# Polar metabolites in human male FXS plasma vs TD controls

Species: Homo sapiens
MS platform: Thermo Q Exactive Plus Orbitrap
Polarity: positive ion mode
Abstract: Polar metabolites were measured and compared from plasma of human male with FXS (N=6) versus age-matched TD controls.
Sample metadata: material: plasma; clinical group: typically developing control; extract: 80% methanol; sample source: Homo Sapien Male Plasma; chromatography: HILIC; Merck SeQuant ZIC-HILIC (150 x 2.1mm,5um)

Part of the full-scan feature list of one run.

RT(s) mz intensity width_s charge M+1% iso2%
470 200.040 3.7e5 9 - - -
470 212.103 3.7e5 7 - - -
470 198.087 3.3e5 13 - - -
470 105.122 2.7e5 34 - - -
470 161.093 2.2e5 14 - - -
470 166.134 2.0e5 36 - - -
470 202.107 1.8e5 16 - - -
470 138.066 1.8e5 17 - - -
470 146.980 1.8e5 41 - - -
470 125.038 1.7e5 44 - - -
470 367.164 1.7e5 11 - - -
470 222.181 1.4e5 36 - - -
470 252.191 1.4e5 37 - - -
470 128.090 1.4e5 37 - - -
470 168.113 1.4e5 56 - - -
470 300.119 1.2e5 10 - - -
470 120.081 1.2e5 46 - - -
470 150.102 1.2e5 26 - - -
470 215.034 1.1e5 9 - - -
470 200.067 1.1e5 9 - - -
470 159.091 8.5e4 27 - - -
470 236.102 7.4e4 7 - - -
472 318.129 4.4e5 11 - - -
472 82.053 4.4e5 16 - - -
472 81.045 4.0e5 26 - - -
472 190.097 3.7e5 18 - - -
472 154.097 3.7e5 21 - - -
472 148.087 3.4e5 18 - - -
472 85.076 3.2e5 95 - - -
472 184.079 3.1e5 13 - - -
472 255.155 3.1e5 36 - - -
472 182.092 3.0e5 16 - - -
472 89.108 2.8e5 41 - - -
472 139.050 2.2e5 14 - - -
472 256.129 2.1e5 21 - - -
472 218.092 2.0e5 27 - - -
472 116.072 1.6e5 6 - - -
472 184.097 1.4e5 17 - - -
472 239.160 1.4e5 44 - - -
472 161.128 1.3e5 40 - - -
472 118.065 1.2e5 43 - - -
472 198.097 1.0e5 10 - - -
473 146.165 3.9e5 41 - - -
473 162.102 1.4e5 17 - - -
473 165.113 1.4e5 48 - - -
473 179.056 1.1e5 11 - - -
473 196.108 1.1e5 11 - - -
473 129.055 6.6e4 10 - - -
475 166.086 2.6e5 18 - - -
475 247.106 1.7e5 30 - - -
475 156.090 1.3e5 13 - - -
476 144.982 3.7e5 44 - - -
476 88.095 1.9e5 30 - - -
476 156.113 1.7e5 33 - - -
476 155.045 1.5e5 13 - - -
476 138.105 8.5e4 16 - - -
476 122.085 7.5e4 13 - - -
478 152.022 3.7e5 11 - - -
478 343.164 3.7e5 16 - - -
478 225.144 2.6e5 34 - - -
478 183.079 2.5e5 33 - - -
478 189.113 2.1e5 18 - - -
478 157.133 1.8e5 74 - - -
478 152.082 1.5e5 38 - - -
478 115.050 1.4e5 9 - - -
478 248.233 1.4e5 43 - - -
478 146.129 1.4e5 44 - - -
478 189.160 1.2e5 40 - - -
478 112.112 1.1e5 16 - - -
478 113.090 1.1e5 14 - - -
478 94.065 1.0e5 10 - - -
478 204.179 1.0e5 11 - - -
478 170.096 9.9e4 14 - - -
478 124.041 8.9e4 27 - - -
479 965.266 3.6e5 9 3 104 -
479 136.087 2.4e5 20 - - -
479 223.165 2.3e5 47 - - -
479 203.223 1.3e5 14 - - -
479 184.144 1.2e5 26 - - -
479 416.373 1.1e5 9 - - -
479 194.077 1.1e5 9 - - -
479 204.113 9.9e4 23 - - -
479 383.115 9.6e4 11 - - -
479 174.102 9.1e4 33 - - -
480 132.083 4.9e5 14 - - -
480 965.712 4.8e5 13 - - -
480 307.099 3.5e5 11 - - -
480 274.139 2.3e5 26 - - -
480 196.116 1.9e5 13 - - -
480 385.003 1.8e5 26 - - -
480 159.076 1.7e5 26 - - -
480 192.076 1.6e5 20 - - -
480 212.212 1.5e5 44 - - -
480 122.071 1.5e5 38 - - -
480 222.123 1.3e5 34 - - -
480 175.144 1.3e5 26 - - -
480 213.072 1.2e5 7 - - -
480 103.123 1.2e5 38 - - -
480 99.056 1.1e5 48 - - -
480 158.040 1.1e5 18 - - -
